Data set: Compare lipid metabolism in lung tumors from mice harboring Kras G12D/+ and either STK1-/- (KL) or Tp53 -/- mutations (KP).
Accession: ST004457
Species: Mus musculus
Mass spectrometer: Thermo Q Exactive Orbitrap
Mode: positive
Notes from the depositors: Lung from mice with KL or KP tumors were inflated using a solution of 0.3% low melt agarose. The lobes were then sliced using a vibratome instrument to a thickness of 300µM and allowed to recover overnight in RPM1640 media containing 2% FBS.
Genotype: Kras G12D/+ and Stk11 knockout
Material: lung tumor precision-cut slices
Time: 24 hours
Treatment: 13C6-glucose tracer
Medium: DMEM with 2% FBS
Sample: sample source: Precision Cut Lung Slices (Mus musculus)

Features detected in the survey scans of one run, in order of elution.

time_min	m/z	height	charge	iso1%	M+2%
7.44	436.282	8.3e5	1	24	-
7.45	285.242	1.1e6	-	-	-
7.45	467.336	9.0e5	-	-	-
7.45	302.305	1.8e6	-	-	-
7.45	479.285	9.5e5	1	24	-
7.45	288.252	7.2e5	1	16	-
7.46	674.484	1.8e6	1	47	16
7.47	504.308	1.1e6	1	29	-
7.47	526.431	7.0e5	1	32	-
7.48	480.308	3.1e6	1	23	5
7.48	308.295	1.4e6	1	22	-
7.48	679.439	1.1e6	1	47	-
7.49	409.331	1.7e6	1	29	3
7.49	326.305	1.5e6	1	18	-
7.50	360.362	1.9e6	1	27	3
7.51	275.258	1.5e6	1	15	-
7.51	688.499	1.0e6	1	45	13
7.51	693.455	7.1e5	-	-	-
7.52	636.423	8.1e5	1	42	-
7.53	433.331	1.8e6	1	26	-
7.53	473.324	1.3e6	1	26	5
7.54	286.310	1.1e6	1	17	23
7.54	324.326	9.8e5	1	20	-
7.56	374.303	7.0e6	1	24	2
7.56	411.369	4.1e6	1	23	3
7.56	462.298	1.0e6	1	25	-
7.57	335.294	1.9e6	1	22	-
7.57	482.405	1.0e6	1	22	-
7.58	572.371	1.2e6	1	35	12
7.58	547.347	2.5e6	1	24	10
7.58	362.303	1.4e6	1	23	-
7.58	399.369	8.6e5	1	20	-
7.58	638.439	8.4e5	1	31	-
7.58	560.311	7.1e5	1	24	-
7.59	515.387	3.8e6	1	26	5
7.59	414.358	7.0e5	1	28	-
7.61	417.336	4.7e6	1	28	4
7.61	435.347	1.6e6	1	28	5
7.61	477.394	7.7e5	1	32	-
7.63	457.329	2.5e6	1	28	4
7.63	399.326	2.0e6	1	29	4
7.63	362.211	9.8e5	1	27	-
7.64	379.238	2.4e6	1	25	-
7.65	250.086	9.8e5	1	19	-
7.65	656.568	6.6e5	1	35	-
7.65	597.520	2.7e6	1	33	8
7.65	579.509	1.9e6	1	37	6
7.65	344.262	6.8e5	-	-	-
7.66	348.290	2.6e6	1	26	3
7.66	510.356	1.4e6	1	28	-
7.66	438.379	8.2e5	1	14	-
7.67	483.318	1.6e6	1	20	11
7.68	688.499	5.4e6	1	50	13
7.68	619.502	2.5e6	1	37	8
7.68	502.290	2.5e6	1	23	4
7.68	353.245	2.1e6	1	26	-
7.68	653.449	1.5e6	1	30	-
7.68	530.324	1.3e6	1	31	-
7.69	693.455	5.1e6	1	53	13
7.69	473.340	1.4e6	1	26	-
7.69	509.345	9.2e5	-	-	-
7.69	452.373	7.2e5	1	28	26
7.70	403.305	6.2e6	1	24	2
7.70	704.447	3.1e6	1	37	8
7.70	365.277	6.6e5	1	20	11
7.70	355.252	6.6e5	1	18	-
7.71	354.260	2.3e6	1	17	5
7.71	301.211	2.3e6	-	-	-
7.71	332.279	1.3e6	1	14	-
7.71	672.421	6.8e5	1	37	-
7.72	351.251	4.3e6	1	23	4
7.72	311.258	1.0e6	-	-	-
7.72	602.371	6.7e5	1	29	-
7.72	329.269	2.2e6	1	22	4
7.73	536.335	8.4e5	1	29	-
7.73	429.318	6.8e5	1	21	-
7.74	580.397	9.6e5	1	33	-
7.75	405.263	8.4e5	1	27	-
7.76	388.302	3.4e6	1	18	-
7.76	575.381	1.2e6	1	30	-
7.76	317.247	1.1e6	1	25	-
7.76	269.247	9.7e5	1	20	-
7.76	594.353	8.9e5	1	36	8
7.76	439.314	8.2e5	-	-	-
7.77	572.371	3.4e6	1	34	10
7.77	366.320	2.0e6	1	17	-
7.77	385.292	1.2e6	1	22	7
7.78	363.310	7.3e5	1	21	-
7.80	389.268	1.6e6	1	21	-
7.80	356.316	1.4e6	1	22	-
7.81	537.369	5.1e6	1	29	5
7.81	410.293	8.7e5	1	24	-
7.81	411.369	7.2e5	1	24	-
7.82	532.338	1.1e6	1	20	-
7.82	513.366	8.1e5	1	26	-
7.83	510.355	4.2e6	1	28	6
7.83	485.370	1.3e6	1	19	-
7.83	514.381	1.0e6	-	-	-
7.83	454.277	7.9e5	1	22	-
7.86	556.397	1.5e6	1	28	6
7.86	532.366	1.1e6	1	33	-
7.86	530.324	4.8e6	1	28	3
7.86	327.232	1.3e6	1	25	-
7.86	514.355	9.1e5	-	-	-
7.86	552.306	8.1e5	1	30	-
7.89	417.332	2.3e6	1	26	3
7.89	523.360	1.5e6	1	27	-
7.89	518.405	1.2e6	1	32	-
7.89	584.473	7.2e5	1	35	-
7.90	548.371	2.6e6	1	30	9
7.90	551.381	7.5e5	1	32	22
7.92	460.280	6.7e6	1	22	3
7.92	441.307	1.2e6	1	14	-
7.92	495.321	9.8e5	1	22	-
7.92	468.308	6.6e5	1	22	-
7.93	443.323	1.0e6	1	17	7
7.93	462.295	1.2e6	1	23	-
7.93	403.284	9.2e5	1	26	-
7.94	355.283	8.5e5	1	24	-
7.94	263.237	6.9e5	1	21	-
7.96	379.284	1.6e6	1	23	-
7.96	401.266	8.3e5	1	26	-
7.97	371.101	6.8e5	-	-	-
7.97	305.247	6.7e5	1	20	-
7.97	482.262	6.5e5	-	-	-
7.98	540.447	8.4e5	1	27	-
7.99	338.342	2.2e6	-	-	-
8.00	327.227	6.9e5	1	17	-
8.00	378.334	6.9e5	1	23	-
8.00	506.361	9.2e5	1	28	-
8.06	508.377	2.4e6	1	31	5
8.08	546.353	3.9e6	1	27	5
8.09	527.381	4.1e6	1	23	9
8.12	697.360	4.0e6	1	29	6
8.12	686.358	9.1e5	1	35	11
8.12	669.331	9.1e5	1	40	9
8.12	972.481	8.9e5	2	111	-
8.12	1295.585	7.9e5	1	88	33
8.12	947.553	6.8e5	1	58	20
8.13	696.353	4.1e6	-	-	-
8.13	1290.630	2.0e6	1	83	29
8.13	675.260	1.2e6	1	32	7
8.13	684.396	8.8e5	-	-	-
8.14	656.808	8.4e5	2	61	-
8.15	716.530	6.5e5	1	52	15
8.17	678.470	8.4e5	1	38	8
8.18	504.306	8.7e5	1	26	5
8.18	608.393	8.1e5	1	34	7
8.19	622.408	2.0e6	1	35	10
8.28	580.361	9.4e5	1	32	7
8.31	1047.735	2.1e6	1	60	24
8.31	541.428	1.1e6	1	39	-
8.31	543.434	8.1e5	1	18	-
8.31	702.514	6.9e5	1	59	12
8.31	642.515	6.9e5	1	36	10
8.31	1069.716	6.6e5	1	59	29
8.32	549.362	4.4e6	1	23	10
8.32	729.647	2.2e6	1	46	13
8.32	562.326	1.9e6	1	27	6
8.32	539.421	8.3e5	-	-	-
8.32	707.665	8.2e5	1	44	12
8.32	1050.744	7.4e5	1	53	23
8.32	540.424	6.5e5	-	-	-
8.38	598.489	7.2e5	1	33	-
8.41	504.306	3.7e6	1	25	6
8.41	963.642	2.6e6	1	48	17
8.41	985.624	1.0e6	1	55	18
8.41	611.499	8.4e5	1	35	-
8.42	680.450	1.9e6	1	38	9
8.42	526.288	6.9e5	1	28	-
8.43	523.325	2.0e6	1	27	4
8.44	665.460	6.9e5	1	44	13
8.44	660.505	6.7e5	1	46	12
8.49	550.387	1.5e6	1	34	9
8.52	716.532	1.5e6	1	50	13
8.52	721.487	1.3e6	1	50	14
8.57	543.419	1.5e6	1	28	5
8.59	600.403	6.9e5	1	30	10
8.61	678.471	9.6e5	1	39	11
8.73	925.727	7.2e5	1	63	-
8.74	673.590	1.2e6	1	51	11
8.79	508.377	2.4e6	1	28	4
8.79	565.400	1.7e6	1	28	5
8.80	538.387	8.5e5	1	29	6
8.81	508.413	1.1e6	1	30	-
8.81	628.195	9.4e5	1	50	30
8.83	510.392	2.0e6	1	35	4
8.88	501.372	1.1e6	1	30	5
8.97	629.509	1.4e6	1	40	8
9.07	673.590	6.6e5	1	49	13
9.15	655.585	6.0e6	1	43	10
9.26	552.402	1.0e6	1	28	8
9.29	790.559	1.2e6	1	49	13
9.44	619.614	1.2e6	1	43	9
9.51	595.504	8.8e5	1	38	8
9.51	788.543	1.1e6	1	49	-
9.53	508.436	7.3e5	1	35	22
9.54	702.213	9.9e5	1	59	38
9.59	557.209	4.9e6	1	20	3
9.68	823.657	2.6e6	1	57	16
9.68	604.433	8.1e5	1	38	11
9.69	1073.923	1.2e6	1	75	31
9.77	763.598	7.6e5	1	46	92
9.77	773.631	6.8e5	1	55	-
9.78	775.638	8.7e5	1	47	82
9.79	748.548	8.3e5	1	40	-
9.82	803.543	2.6e6	1	54	14
9.82	798.587	7.3e5	1	51	12
9.84	606.476	1.8e6	1	33	6
9.92	673.589	2.7e6	-	-	-
9.96	746.532	1.4e6	-	-	-
10.09	510.451	1.4e6	1	34	27
10.09	926.728	1.0e6	-	-	-
10.10	657.234	1.8e6	1	28	6
10.10	862.624	9.9e5	1	56	14
10.12	925.725	1.6e6	-	-	-
10.13	580.433	1.8e6	1	33	8
10.13	521.456	1.4e6	1	31	7
10.13	825.693	8.3e5	-	-	-
10.15	674.592	1.3e6	-	-	-
10.17	776.231	9.5e5	1	67	49
10.17	694.501	9.3e5	1	37	16
10.17	697.511	7.2e5	1	46	15
10.17	900.713	7.1e5	-	-	-
10.18	623.644	8.8e5	1	35	-
10.19	747.536	6.4e5	-	-	-
10.20	668.633	4.4e6	-	-	-
10.20	749.542	8.7e5	1	45	-
10.20	773.551	7.6e5	-	-	-
10.21	775.490	7.3e5	1	50	15
10.23	606.449	3.7e6	1	33	9
10.25	774.564	9.7e5	1	42	-
10.25	722.532	7.0e5	1	37	13
10.26	649.660	8.7e5	1	46	-
10.27	820.547	8.8e5	1	63	-
10.27	564.401	7.3e5	1	33	-
10.32	719.485	1.0e6	1	41	11
10.33	889.498	4.3e6	1	59	-
10.33	547.471	4.1e6	1	37	7
10.33	796.548	1.8e6	1	53	-
10.33	895.518	1.0e6	1	49	-
10.33	550.481	9.5e5	1	38	-
10.33	837.516	7.9e5	1	46	20
10.34	867.516	6.1e6	1	59	-
10.34	831.495	4.4e6	1	58	16
10.34	890.562	2.9e6	1	49	-
10.34	855.525	2.8e6	1	43	-
10.34	736.511	1.6e6	1	36	12
10.34	873.536	1.4e6	-	-	-
10.35	660.508	7.3e5	-	-	-
10.36	988.941	2.4e6	1	80	27
10.36	661.512	1.2e6	-	-	-
10.36	662.515	9.0e5	-	-	-
10.37	843.517	3.3e6	1	50	13
10.37	650.475	2.4e6	1	39	20
10.37	865.498	2.2e6	1	55	-
10.37	866.563	1.5e6	1	44	-
10.37	663.519	1.4e6	1	44	81
10.37	536.467	1.3e6	1	41	-
10.37	659.505	1.0e6	-	-	-
10.37	850.540	8.0e5	1	44	-
10.37	667.532	7.0e5	1	47	84
10.38	825.506	6.5e6	1	59	15
10.38	860.543	6.3e6	1	55	15
10.38	772.548	4.9e6	1	43	8
10.38	653.485	3.6e6	1	38	22
10.38	807.495	2.0e6	1	52	14
10.38	831.526	1.6e6	1	46	-
10.38	752.506	1.0e6	-	-	-
10.38	657.498	8.4e5	-	-	-
10.38	753.574	8.2e5	1	49	-
10.38	849.535	6.9e5	-	-	-
10.39	836.543	6.9e6	1	53	-
10.39	842.563	1.5e6	1	42	11
10.39	590.195	9.1e5	1	23	-
10.39	825.534	9.0e5	1	42	-
10.40	819.517	4.2e6	1	51	15
10.40	807.526	1.8e6	1	45	12
10.40	756.517	6.7e5	1	52	-
10.40	841.498	3.0e6	1	48	-
10.40	783.495	3.0e6	1	48	13
10.40	847.517	7.8e5	-	-	-
10.41	547.519	1.1e6	1	35	-
10.41	992.739	1.0e6	1	69	24
10.43	753.506	1.8e6	1	49	15
10.43	793.500	1.0e6	1	45	-
10.44	735.495	9.6e5	1	34	-
10.44	771.517	9.5e5	1	43	-
10.44	810.527	9.4e5	1	45	-
10.44	788.543	9.1e5	1	45	-
10.45	729.543	1.0e6	1	40	-
10.46	540.503	3.4e6	1	40	7
10.46	934.640	9.3e5	1	59	25
10.47	673.527	2.2e6	1	32	8
10.47	635.474	1.1e6	1	44	73
10.47	745.501	4.0e6	1	45	11
10.47	768.547	8.9e5	1	37	-
10.48	632.464	4.4e6	1	37	13
10.48	874.543	3.4e6	1	48	-
10.48	767.483	2.7e6	1	40	-
10.48	600.497	1.8e6	1	37	-
10.48	621.487	1.1e6	1	41	-
10.48	879.499	9.3e5	1	47	-
10.48	877.558	8.7e5	1	39	-
10.49	748.548	2.9e6	1	41	-
10.49	851.521	2.4e6	1	63	19
10.49	857.517	2.3e6	1	57	-
10.49	576.497	1.7e6	1	40	9
10.50	886.560	2.7e6	1	59	-
10.50	869.533	1.1e6	1	63	20
10.50	891.514	1.0e6	1	54	17
10.50	833.513	7.6e5	1	51	24
10.51	927.569	1.0e6	1	59	-
10.51	650.513	8.2e5	1	43	-
10.52	594.449	6.5e5	1	27	-
10.53	924.559	9.4e5	1	57	22
10.53	881.516	7.0e5	1	41	-
10.54	673.589	1.9e6	-	-	-
10.54	876.559	1.7e6	-	-	-
10.54	903.569	1.5e6	1	40	14
10.54	859.532	1.1e6	-	-	-
10.54	879.569	7.1e5	1	56	-
10.55	550.562	1.3e6	1	37	-
10.55	701.506	1.1e6	1	41	-
10.55	778.522	9.1e5	-	-	-
10.55	533.505	8.8e5	-	-	-
10.55	542.535	8.5e5	1	44	-
10.55	723.487	6.6e5	1	45	-
10.55	547.552	6.5e5	-	-	-
10.56	526.482	6.4e6	1	35	13
10.56	712.512	3.4e6	1	38	13
10.56	536.515	2.3e6	1	40	-
10.56	538.522	2.1e6	1	37	-
10.56	540.529	1.7e6	1	26	-
10.56	718.532	1.7e6	1	34	17
10.56	717.467	1.5e6	1	39	-
10.56	534.508	1.5e6	-	-	-
10.56	548.555	1.3e6	1	47	-
10.56	535.512	1.1e6	-	-	-
10.56	552.569	9.1e5	1	27	-
10.56	544.542	7.2e5	-	-	-
10.57	695.485	2.1e6	1	40	-
10.57	532.502	1.0e6	-	-	-
10.57	546.549	9.6e5	-	-	-
10.57	674.592	9.4e5	1	32	-
10.57	530.495	7.1e5	-	-	-
10.58	597.487	7.1e6	1	40	-
10.58	860.543	2.6e6	1	41	-
10.58	671.503	1.2e6	1	54	10
10.58	827.522	1.2e6	1	51	19
10.58	623.385	1.1e6	1	42	-
10.58	791.483	9.6e5	1	48	-
10.58	680.522	8.3e5	1	39	-
10.59	786.527	4.5e6	1	49	-
10.59	769.501	2.4e6	1	47	-
10.59	566.454	9.4e5	1	37	-
10.60	826.543	1.0e6	-	-	-
10.60	801.536	9.8e5	1	42	-
10.60	720.517	9.4e5	1	50	-
10.60	625.409	7.6e5	1	45	-
10.61	777.506	6.4e6	1	45	10
10.61	795.516	4.5e6	1	41	-
10.61	759.495	3.7e6	1	44	14
10.61	642.436	2.3e6	1	41	10
10.61	817.498	2.2e6	1	51	-
10.61	843.515	1.4e6	1	52	-
10.61	783.525	1.4e6	1	47	-
10.61	836.543	2.5e6	1	49	-
10.61	647.503	2.0e6	1	42	-
10.61	809.516	1.2e6	1	49	20
10.61	765.515	6.9e5	1	46	-
10.62	753.505	1.3e6	1	55	-
10.62	561.487	7.4e5	1	34	-
10.63	812.543	5.2e6	1	50	-
10.63	819.517	1.1e6	1	46	-
10.63	735.495	8.2e5	1	42	-
10.64	747.516	1.4e6	1	46	-
10.64	818.563	1.2e6	-	-	-
10.64	973.724	6.9e5	-	-	-
10.65	793.498	3.7e6	1	49	-
10.65	703.500	2.3e6	1	38	14
10.65	711.495	1.8e6	1	39	-
10.65	849.693	1.5e6	1	61	-
10.65	729.505	1.5e6	-	-	-
10.65	899.709	1.0e6	-	-	-
10.65	777.535	8.9e5	1	31	-
10.66	794.563	1.5e6	1	43	14
10.66	592.469	7.4e5	1	41	-
10.67	676.490	3.8e6	1	42	-
10.68	1492.010	6.5e5	1	92	-
10.68	743.482	4.4e6	1	43	10
10.68	608.464	2.7e6	1	40	-
10.68	691.539	1.0e6	1	41	-
10.68	749.502	9.5e5	-	-	-
10.68	737.555	8.2e5	-	-	-
10.68	850.250	6.9e5	1	75	72
10.69	727.521	3.9e6	1	33	-
10.69	679.500	2.7e6	1	43	15
10.69	563.534	2.2e6	-	-	-
10.69	1430.835	1.4e6	1	74	31
